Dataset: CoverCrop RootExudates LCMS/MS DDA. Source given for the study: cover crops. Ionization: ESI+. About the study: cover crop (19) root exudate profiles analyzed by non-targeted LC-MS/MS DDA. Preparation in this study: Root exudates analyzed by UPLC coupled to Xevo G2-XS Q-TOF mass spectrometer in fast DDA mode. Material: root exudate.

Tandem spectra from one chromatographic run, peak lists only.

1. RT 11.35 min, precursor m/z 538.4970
    256.265; 100%
    309.283; 23%
    310.279; 14%
    257.270; 13%
    269.040; 12%
    310.292; 8%
    140.073; 6%
    374.252; 6%
    423.298; 6%
    89.043; 5%
    333.139; 5%
    493.279; 5%
    216.920; 4%
    343.223; 4%
    518.403; 4%
    190.174; 4%
    274.265; 4%
    498.288; 4%

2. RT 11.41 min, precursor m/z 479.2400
    318.161; 100%
    367.139; 30%
    319.164; 22%
    156.057; 21%
    318.177; 20%
    206.034; 18%
    183.084; 16%
    157.062; 15%
    205.038; 13%
    205.029; 13%
    156.050; 12%
    317.144; 10%
    367.148; 9%
    335.049; 9%
    206.042; 8%
    161.030; 7%
    255.019; 7%
    317.157; 7%

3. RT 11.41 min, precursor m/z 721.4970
    96.081; 100%
    296.819; 58%
    468.863; 50%
    704.159; 50%
    329.005; 40%
    572.254; 40%
    606.687; 38%
    107.051; 36%
    321.242; 36%
    342.889; 36%
    394.982; 36%
    642.714; 36%

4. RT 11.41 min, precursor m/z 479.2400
    318.165; 100%
    156.053; 30%
    367.131; 29%
    319.182; 28%
    157.062; 22%
    333.169; 14%
    90.983; 12%
    317.152; 10%
    205.038; 10%
    390.176; 9%
    319.162; 9%
    317.165; 8%
    177.103; 8%
    336.181; 7%
    423.205; 7%
    239.146; 6%
    183.077; 6%
    318.190; 5%

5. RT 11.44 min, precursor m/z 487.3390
    272.144; 100%
    167.923; 64%
    222.886; 36%
    301.163; 36%
    229.100; 32%

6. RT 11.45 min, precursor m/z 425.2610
    195.129; 100%
    105.068; 91%
    408.434; 88%
    151.100; 79%
    240.759; 79%
    90.984; 76%
    133.098; 73%
    187.108; 73%
    294.168; 64%
    383.259; 61%
    394.656; 61%
    251.137; 58%
    280.090; 58%
    300.767; 58%
    339.170; 58%
    255.157; 55%
    281.171; 55%
    282.070; 55%

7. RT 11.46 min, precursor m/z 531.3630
    305.164; 100%
    347.193; 85%
    485.011; 59%
    359.429; 49%
    469.345; 49%
    490.206; 49%
    249.056; 44%
    362.234; 44%
    363.106; 44%
    408.804; 44%

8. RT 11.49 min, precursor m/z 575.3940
    494.072; 100%
    529.228; 64%
    443.137; 58%
    489.940; 58%
    531.360; 53%
    245.069; 47%
    535.624; 47%
    245.080; 44%
    331.188; 44%
    393.209; 44%
    441.538; 44%
    546.213; 44%
    216.921; 40%
    476.956; 40%

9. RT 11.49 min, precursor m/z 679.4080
    679.417; 100%
    291.113; 6%
    546.747; 4%
    465.132; 4%
    316.152; 4%
    319.066; 4%
    341.166; 4%
    418.808; 4%
    507.366; 4%
    413.033; 4%
    533.205; 3%
    401.217; 3%

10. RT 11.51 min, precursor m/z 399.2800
    296.300; 100%
    178.098; 94%
    208.081; 85%
    381.283; 77%
    281.154; 69%
    381.224; 52%
    163.114; 50%
    221.117; 50%
    126.975; 44%
    315.113; 44%
    382.393; 44%
    207.098; 40%
    296.975; 40%
    381.169; 40%
    141.034; 38%

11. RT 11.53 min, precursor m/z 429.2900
    117.030; 100%
    318.140; 93%
    270.042; 87%
    285.907; 75%
    233.053; 59%
    171.012; 57%
    301.081; 55%
    202.061; 54%
    337.151; 50%
    107.971; 45%
    189.055; 43%
    311.306; 43%
    265.104; 39%
    316.030; 39%
    64.978; 38%
    246.226; 38%
    189.045; 36%
    315.155; 36%

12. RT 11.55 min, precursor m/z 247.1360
    124.092; 100%
    124.083; 54%
    95.092; 15%
    165.115; 8%
    79.058; 7%
    229.181; 5%
    129.079; 5%
    148.083; 5%
    165.132; 5%
    133.930; 4%
    124.141; 4%
    95.082; 4%
    107.060; 4%
    122.107; 4%
    131.050; 4%
    232.075; 4%

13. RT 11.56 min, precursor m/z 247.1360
    124.087; 100%
    148.091; 11%
    107.061; 7%
    107.067; 5%
    93.055; 4%
    174.132; 4%
    153.072; 4%
    201.046; 4%
    107.079; 3%
    165.115; 3%

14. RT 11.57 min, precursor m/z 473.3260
    157.009; 100%
    219.002; 73%
    289.165; 73%
    270.014; 67%
    387.285; 67%
    291.090; 64%
    452.272; 64%
    324.086; 61%
    408.715; 58%
    84.915; 55%
    251.055; 55%
    334.961; 55%
    362.195; 55%

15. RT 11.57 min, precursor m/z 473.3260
    249.159; 100%
    383.233; 39%
    118.084; 36%
    346.238; 36%
    236.972; 33%
    188.076; 31%
    314.147; 31%
    415.280; 29%
    446.251; 29%

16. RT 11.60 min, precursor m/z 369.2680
    277.191; 100%
    369.264; 81%
    165.053; 73%
    324.328; 58%
    118.975; 51%
    209.119; 50%
    137.060; 45%
    149.064; 38%
    197.077; 37%
    279.160; 37%
    109.022; 36%
    267.128; 33%
    221.118; 32%
    281.190; 32%
    256.075; 31%
    265.111; 31%
    125.024; 29%
    152.084; 29%

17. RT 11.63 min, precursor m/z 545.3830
    473.280; 100%
    233.119; 90%
    508.346; 84%
    534.941; 63%
    315.188; 61%
    107.968; 55%
    187.110; 55%
    279.088; 53%
    465.077; 53%
    67.055; 50%
    351.881; 47%
    363.855; 47%
    505.003; 47%
    518.313; 47%

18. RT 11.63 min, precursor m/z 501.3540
    277.160; 100%
    298.981; 93%
    295.168; 67%
    247.046; 64%
    291.129; 56%
    315.170; 53%
    435.273; 53%
    305.161; 47%
    416.408; 47%
    90.977; 44%
    135.083; 44%
    371.174; 44%
    379.142; 42%
    131.012; 40%
    203.129; 40%
    237.137; 40%

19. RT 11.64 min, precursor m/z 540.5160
    540.524; 100%
    256.264; 86%
    284.296; 25%
    311.308; 21%
    89.057; 16%
    311.289; 14%
    284.311; 12%
    177.116; 11%
    135.084; 10%
    379.081; 9%
    406.336; 7%
    285.296; 7%
    270.153; 6%
    164.135; 6%
    285.282; 6%
    274.279; 5%
    254.818; 5%
    133.089; 5%

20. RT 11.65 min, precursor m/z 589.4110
    412.773; 100%
    533.921; 88%
    212.000; 76%
    216.921; 73%
    180.897; 70%
    294.768; 67%
    515.050; 64%
    233.954; 61%
    327.857; 61%
    272.942; 58%
    270.957; 55%

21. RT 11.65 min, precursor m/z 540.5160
    256.263; 100%
    311.295; 97%
    256.276; 55%
    283.261; 51%
    221.144; 47%
    257.269; 40%
    311.310; 40%
    256.253; 37%
    177.114; 35%
    494.319; 31%
    441.795; 27%
    483.989; 24%
    299.027; 24%
    133.087; 22%
    312.307; 22%
    284.304; 20%
    459.127; 19%
    327.193; 18%

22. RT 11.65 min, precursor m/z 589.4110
    335.329; 100%
    362.855; 46%
    388.058; 39%
    463.968; 39%
    301.078; 38%
    548.351; 32%
    279.118; 28%
    223.085; 26%
    352.098; 26%
    301.130; 24%
    323.243; 24%
    371.158; 24%
    503.114; 24%

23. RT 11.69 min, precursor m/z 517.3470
    436.992; 100%
    285.760; 88%
    417.215; 88%
    317.192; 66%
    386.182; 66%
    139.039; 59%
    378.374; 59%
    443.238; 59%
    477.258; 59%
    235.120; 56%
    346.988; 56%
    364.933; 56%

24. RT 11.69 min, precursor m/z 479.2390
    318.166; 100%
    156.053; 61%
    367.136; 47%
    367.150; 24%
    157.062; 24%
    319.163; 23%
    156.067; 21%
    205.032; 21%
    229.130; 18%
    479.237; 16%
    261.157; 14%
    317.160; 14%
    184.097; 13%
    183.087; 11%
    205.022; 9%
    361.796; 9%
    293.217; 9%
    281.213; 9%

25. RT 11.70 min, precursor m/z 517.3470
    301.094; 100%
    306.039; 70%
    219.059; 68%
    189.049; 65%
    251.095; 62%
    460.292; 62%
    460.196; 59%
    481.363; 59%
    248.967; 54%
    430.886; 54%
    318.910; 49%
    395.125; 49%
    412.860; 49%

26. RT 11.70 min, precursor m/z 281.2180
    85.028; 100%
    81.072; 24%
    95.090; 21%
    121.101; 16%
    69.072; 16%
    107.095; 15%
    99.047; 15%
    135.116; 14%
    93.068; 12%
    107.088; 11%
    81.068; 11%
    203.055; 10%
    139.042; 9%
    202.055; 9%
    55.051; 8%
    83.087; 8%
    137.139; 7%
    148.090; 7%

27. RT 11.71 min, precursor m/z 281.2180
    85.029; 100%
    121.101; 20%
    203.055; 15%
    83.095; 13%
    97.113; 10%
    135.049; 9%
    81.069; 9%
    113.055; 8%
    139.120; 8%
    95.047; 7%
    107.088; 7%
    79.062; 7%
    200.120; 7%
    93.072; 7%
    125.098; 6%
    109.100; 6%
    179.919; 6%
    141.094; 6%

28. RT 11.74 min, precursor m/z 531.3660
    324.205; 100%
    465.111; 93%
    344.821; 89%
    448.317; 82%
    513.231; 78%
    400.976; 74%
    317.164; 70%
    443.272; 70%
    486.357; 70%
    346.208; 67%

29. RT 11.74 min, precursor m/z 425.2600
    299.101; 100%
    231.066; 40%
    351.814; 40%
    323.104; 21%
    104.007; 20%
    114.981; 17%
    257.966; 17%
    366.139; 17%
    244.065; 16%
    105.071; 15%
    203.907; 15%
    223.885; 15%
    286.830; 15%

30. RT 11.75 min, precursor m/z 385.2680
    225.122; 100%
    121.105; 44%
    125.947; 38%
    247.241; 31%
    114.993; 23%
    302.064; 23%
    147.089; 22%
    207.093; 22%
    341.134; 22%
    77.038; 20%
    163.155; 19%
    183.055; 19%
    273.117; 19%
    345.166; 19%

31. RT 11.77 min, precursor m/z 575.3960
    575.390; 100%
    246.858; 29%
    541.237; 24%
    405.191; 21%
    123.944; 20%
    419.233; 20%
    428.224; 20%

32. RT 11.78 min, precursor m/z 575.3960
    305.225; 100%
    196.875; 39%
    357.789; 37%
    405.034; 37%
    530.311; 31%
    175.956; 30%
    465.234; 30%
    277.140; 29%
    414.728; 25%
    423.750; 25%
    448.755; 25%
    535.299; 23%
    241.039; 21%
    329.034; 21%

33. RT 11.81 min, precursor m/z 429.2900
    284.069; 100%
    355.809; 74%
    369.104; 72%
    384.219; 69%
    109.104; 62%
    121.099; 62%
    412.130; 59%
    389.199; 51%
    296.326; 49%
    80.944; 46%
    317.200; 46%
    338.335; 46%

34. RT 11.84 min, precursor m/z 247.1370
    124.085; 100%
    124.094; 78%
    207.034; 17%
    148.087; 16%
    107.062; 15%
    206.195; 8%
    83.062; 7%
    118.962; 6%
    191.006; 5%
    77.043; 4%
    96.090; 4%
    178.027; 4%
    107.090; 4%
    158.109; 4%
    100.114; 3%
    125.078; 3%
    136.120; 3%

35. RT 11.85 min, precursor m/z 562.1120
    301.185; 100%
    480.957; 79%
    505.995; 54%
    411.305; 40%
    207.061; 39%
    463.186; 39%
    158.998; 37%
    201.890; 37%
    492.276; 35%
    208.886; 33%
    440.820; 33%
    212.932; 32%
    318.800; 32%
    351.029; 32%
    457.256; 32%

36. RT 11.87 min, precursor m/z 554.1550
    355.071; 100%
    223.064; 29%
    356.074; 22%
    281.054; 20%
    266.998; 15%
    371.108; 13%
    224.066; 9%
    207.031; 5%
    372.102; 5%
    371.091; 4%
    341.016; 3%
    267.011; 3%

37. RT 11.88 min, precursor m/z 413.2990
    231.087; 100%
    393.469; 76%
    395.187; 46%
    283.886; 39%
    326.968; 39%
    132.990; 37%
    352.398; 37%
    237.099; 35%
    258.272; 35%
    376.934; 35%
    248.935; 33%

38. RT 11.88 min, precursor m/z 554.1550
    355.070; 100%
    223.064; 36%
    356.075; 29%
    267.003; 20%
    281.052; 20%
    371.100; 12%
    372.106; 8%
    207.035; 8%
    224.061; 4%
    297.087; 4%
    224.073; 3%
    341.028; 3%

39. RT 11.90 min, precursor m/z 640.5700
    283.265; 100%
    311.298; 21%
    284.273; 13%
    284.260; 6%
    365.219; 6%
    312.314; 4%
    523.088; 3%

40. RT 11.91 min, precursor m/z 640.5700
    283.265; 100%
    311.301; 10%
    255.240; 9%
    255.231; 7%
    284.258; 4%
    311.283; 4%
    456.269; 3%

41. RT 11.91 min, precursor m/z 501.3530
    295.181; 100%
    302.828; 95%
    217.078; 78%
    317.173; 76%
    120.084; 57%
    168.059; 57%
    379.131; 54%
    135.078; 49%
    272.943; 49%
    276.075; 49%
    346.139; 49%
    379.147; 49%

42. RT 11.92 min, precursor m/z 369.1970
    235.144; 100%
    141.059; 68%
    167.068; 63%
    295.150; 63%
    193.124; 53%
    137.055; 47%
    217.037; 44%
    277.140; 42%
    107.053; 41%
    257.198; 39%
    223.086; 36%
    244.111; 36%
    307.190; 36%
    240.081; 34%
    263.162; 34%
    278.180; 34%
    352.087; 34%
    95.050; 32%

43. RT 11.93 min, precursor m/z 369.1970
    327.087; 100%
    206.129; 68%
    111.010; 54%
    235.135; 51%
    137.067; 45%
    193.089; 29%
    253.155; 29%
    192.115; 28%
    303.009; 27%
    107.086; 24%
    122.066; 24%
    125.054; 24%
    131.008; 24%
    179.064; 24%
    184.098; 24%
    123.039; 23%
    125.023; 23%
    218.130; 23%

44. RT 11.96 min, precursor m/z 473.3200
    81.076; 100%
    306.034; 55%
    366.153; 45%
    183.034; 41%
    275.241; 41%
    101.083; 38%
    132.022; 38%
    145.106; 38%
    446.239; 37%
    293.685; 33%
    366.977; 33%
    167.066; 27%
    312.097; 27%
    362.836; 27%
    301.142; 26%
    159.950; 25%
    273.150; 25%
    394.282; 25%

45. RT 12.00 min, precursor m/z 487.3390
    148.050; 100%
    447.295; 79%
    335.188; 74%
    213.991; 72%
    431.252; 62%
    136.079; 59%
    342.907; 59%
    317.037; 56%
    107.964; 54%
    364.797; 51%
    301.015; 49%
    186.905; 46%
    216.923; 46%
    371.171; 46%

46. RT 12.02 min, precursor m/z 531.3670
    531.371; 100%
    113.096; 23%
    167.917; 16%
    290.108; 16%
    301.134; 16%
    253.132; 16%
    175.043; 15%
    377.967; 14%
    175.033; 14%
    265.021; 14%
    529.388; 14%
    349.074; 12%
    379.267; 12%

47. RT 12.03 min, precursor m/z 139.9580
    100.077; 100%
    100.069; 16%
    80.973; 11%
    100.871; 9%
    78.038; 7%
    82.066; 6%
    98.983; 6%
    115.058; 5%
    98.058; 5%
    98.962; 5%

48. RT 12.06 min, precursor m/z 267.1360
    98.984; 100%
    95.092; 15%
    249.237; 12%
    81.069; 6%
    238.137; 5%
    127.095; 5%
    121.028; 5%
    123.045; 4%
    137.057; 4%
    210.012; 4%

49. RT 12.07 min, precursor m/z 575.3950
    378.828; 100%
    445.312; 100%
    244.931; 79%
    164.918; 74%
    119.087; 53%
    491.203; 53%
    490.083; 47%

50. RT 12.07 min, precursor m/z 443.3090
    424.467; 100%
    207.135; 93%
    402.980; 93%
    109.075; 89%
    205.081; 89%
    155.034; 70%
    340.138; 70%
    399.335; 70%
    436.432; 70%
    107.965; 67%

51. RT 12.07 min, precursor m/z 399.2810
    180.901; 100%
    73.045; 72%
    95.088; 72%
    315.166; 72%
    171.058; 65%
    239.255; 63%
    338.384; 59%
    367.193; 59%
    179.066; 52%
    213.055; 52%
    314.025; 52%
    305.129; 48%
    313.886; 48%
    178.124; 43%
    297.291; 43%
    381.198; 43%
    391.735; 43%
    125.003; 39%

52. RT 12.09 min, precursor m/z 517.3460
    427.187; 100%
    298.989; 73%
    390.793; 73%
    331.056; 67%
    259.123; 64%
    316.889; 61%
    307.183; 58%

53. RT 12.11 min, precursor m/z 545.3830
    510.315; 100%
    392.782; 97%
    356.915; 81%
    107.966; 74%
    219.177; 68%
    173.016; 65%
    188.996; 65%
    263.099; 65%
    342.022; 65%
    317.215; 61%
    435.262; 61%
    486.167; 61%
    206.020; 58%
    444.336; 58%

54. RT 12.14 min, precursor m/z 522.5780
    164.122; 100%
    371.102; 89%
    80.951; 70%
    71.086; 68%
    361.309; 68%
    505.136; 65%
    337.080; 62%
    183.063; 59%
    244.845; 57%
    81.073; 54%
    268.849; 54%
    291.119; 54%
    480.508; 51%
    327.028; 49%

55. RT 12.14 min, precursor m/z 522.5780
    319.010; 100%
    495.225; 70%
    122.952; 60%
    435.217; 58%
    441.813; 53%
    130.972; 49%
    276.924; 47%
    481.236; 47%
    438.238; 44%
    151.046; 42%
    273.139; 42%
    338.159; 42%
    386.263; 42%
    488.514; 42%

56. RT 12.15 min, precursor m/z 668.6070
    668.615; 100%
    311.297; 47%
    283.265; 39%
    312.300; 9%
    223.084; 6%
    281.052; 4%
    308.869; 4%
    132.065; 4%
    544.229; 4%
    233.114; 4%
    229.130; 3%
    387.360; 3%
    297.290; 3%
    625.341; 3%
    361.155; 3%
    327.183; 2%
    115.959; 2%
    303.092; 2%

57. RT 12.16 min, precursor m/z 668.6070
    311.292; 100%
    283.264; 97%
    311.306; 19%
    312.296; 19%
    284.268; 17%
    364.896; 6%
    469.292; 6%
    586.836; 5%
    320.228; 5%
    552.884; 4%
    358.341; 4%
    653.340; 3%
    303.163; 3%
    425.803; 3%
    586.954; 3%
    305.381; 3%
    336.996; 3%
    366.143; 3%

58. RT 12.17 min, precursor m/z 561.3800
    561.387; 100%
    262.153; 15%
    470.973; 13%
    321.956; 9%
    383.026; 9%
    329.196; 7%
    206.915; 7%
    395.091; 7%
    307.017; 6%
    439.789; 6%
    433.292; 6%
    133.105; 6%
    254.049; 6%
    377.211; 6%

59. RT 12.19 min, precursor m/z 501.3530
    295.169; 100%
    202.887; 39%
    402.289; 39%
    379.141; 38%
    147.004; 33%
    417.304; 33%
    135.118; 31%
    282.026; 31%
    283.109; 31%
    395.231; 31%
    233.087; 30%
    278.916; 30%

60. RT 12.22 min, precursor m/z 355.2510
    140.075; 100%
    355.252; 98%
    263.163; 81%
    88.021; 74%
    174.975; 70%
    187.078; 68%
    254.872; 63%
    197.080; 61%
    323.154; 61%
    163.076; 54%
    315.157; 54%
    159.039; 53%
    271.136; 53%
    271.170; 53%
    315.080; 53%
    273.059; 46%
    231.051; 44%
    207.136; 40%

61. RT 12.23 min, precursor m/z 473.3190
    362.201; 100%
    115.061; 56%
    123.045; 42%
    305.040; 40%
    233.083; 37%
    136.946; 34%
    265.036; 34%
    389.132; 34%
    283.030; 32%
    210.180; 31%
    370.078; 31%
    107.972; 29%
    146.087; 29%
    197.005; 29%
    356.184; 29%
    428.240; 29%

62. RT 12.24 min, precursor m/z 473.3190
    278.170; 100%
    415.150; 93%
    205.054; 89%
    229.807; 82%
    175.057; 78%
    391.284; 78%
    408.985; 78%
    473.312; 78%
    292.802; 74%
    360.016; 70%
    433.182; 70%

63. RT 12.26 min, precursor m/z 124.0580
    83.062; 100%
    107.062; 49%
    97.082; 8%
    77.040; 7%
    85.037; 7%
    66.033; 7%
    67.055; 6%

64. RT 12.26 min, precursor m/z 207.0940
    148.088; 100%
    83.061; 57%
    124.083; 40%
    98.964; 34%
    165.121; 32%
    124.094; 21%
    83.067; 9%
    83.045; 8%
    98.970; 8%
    149.102; 7%
    124.100; 7%
    73.083; 7%
    84.044; 7%
    120.055; 7%
    133.062; 6%
    84.065; 5%
    94.060; 5%
    108.061; 5%

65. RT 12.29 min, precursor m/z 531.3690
    73.035; 100%
    331.039; 86%
    275.119; 64%
    265.141; 61%
    363.269; 58%
    384.736; 58%
    451.987; 58%
    222.958; 56%
    286.064; 56%
    185.988; 53%
    322.925; 53%
    468.848; 53%
    87.043; 50%

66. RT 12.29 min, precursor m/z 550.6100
    465.406; 100%
    231.057; 86%
    313.275; 67%
    415.290; 45%
    287.135; 43%
    415.248; 41%
    285.012; 39%
    384.981; 39%
    459.273; 35%

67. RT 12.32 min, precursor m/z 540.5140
    300.290; 100%
    284.297; 39%
    282.285; 25%
    300.310; 22%
    133.089; 14%
    257.160; 14%
    283.282; 14%
    267.205; 12%
    254.291; 9%
    301.303; 9%
    523.370; 9%
    251.127; 9%
    167.092; 8%
    89.061; 7%
    265.252; 6%
    274.282; 6%
    285.301; 6%
    522.539; 6%

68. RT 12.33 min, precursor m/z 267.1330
    98.986; 100%
    80.977; 11%
    81.076; 11%
    123.075; 6%
    136.063; 5%
    249.134; 5%
    55.057; 4%

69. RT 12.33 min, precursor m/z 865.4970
    865.508; 100%
    825.035; 8%
    274.944; 7%
    622.001; 7%
    719.645; 7%
    781.870; 6%
    536.484; 6%
    803.936; 6%
    775.482; 5%
    863.633; 5%
    279.116; 5%
    425.888; 5%
    830.332; 5%
    559.438; 5%
    725.516; 5%
    773.472; 5%

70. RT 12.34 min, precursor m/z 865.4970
    865.495; 100%
    693.597; 2%
    180.135; 2%
    727.472; 2%
    357.216; 2%
    773.485; 2%
    739.860; 2%
    638.295; 1%
    775.506; 1%

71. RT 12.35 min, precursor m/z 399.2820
    89.006; 100%
    207.071; 35%
    323.090; 33%
    273.117; 30%
    253.111; 27%
    296.309; 27%
    137.049; 26%
    213.131; 26%
    159.016; 23%
    237.149; 23%
    358.152; 23%
    251.130; 22%
    307.199; 19%
    184.977; 18%
    237.044; 18%
    139.036; 17%
    256.945; 17%
    273.145; 17%

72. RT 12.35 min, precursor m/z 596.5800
    283.272; 100%
    340.368; 54%
    283.257; 42%
    299.310; 38%
    350.780; 32%
    177.107; 30%
    324.787; 29%
    390.793; 24%
    504.959; 22%
    290.078; 21%

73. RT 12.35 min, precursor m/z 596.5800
    340.354; 100%
    596.573; 57%
    312.324; 53%
    283.263; 41%
    340.373; 37%
    341.254; 32%
    594.344; 28%
    236.901; 27%
    513.339; 26%
    245.077; 24%
    466.231; 24%
    319.224; 21%
    470.015; 21%
    538.286; 21%
    580.573; 21%
    311.289; 19%
    381.117; 19%
    525.381; 19%

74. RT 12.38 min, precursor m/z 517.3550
    311.232; 100%
    448.277; 64%
    277.075; 40%
    121.103; 36%
    306.045; 36%
    64.980; 29%
    137.061; 29%
    207.098; 29%
    450.268; 29%
    452.034; 29%
    374.999; 28%
    314.880; 26%
    441.027; 26%
    301.106; 25%
    436.973; 25%
    471.991; 25%
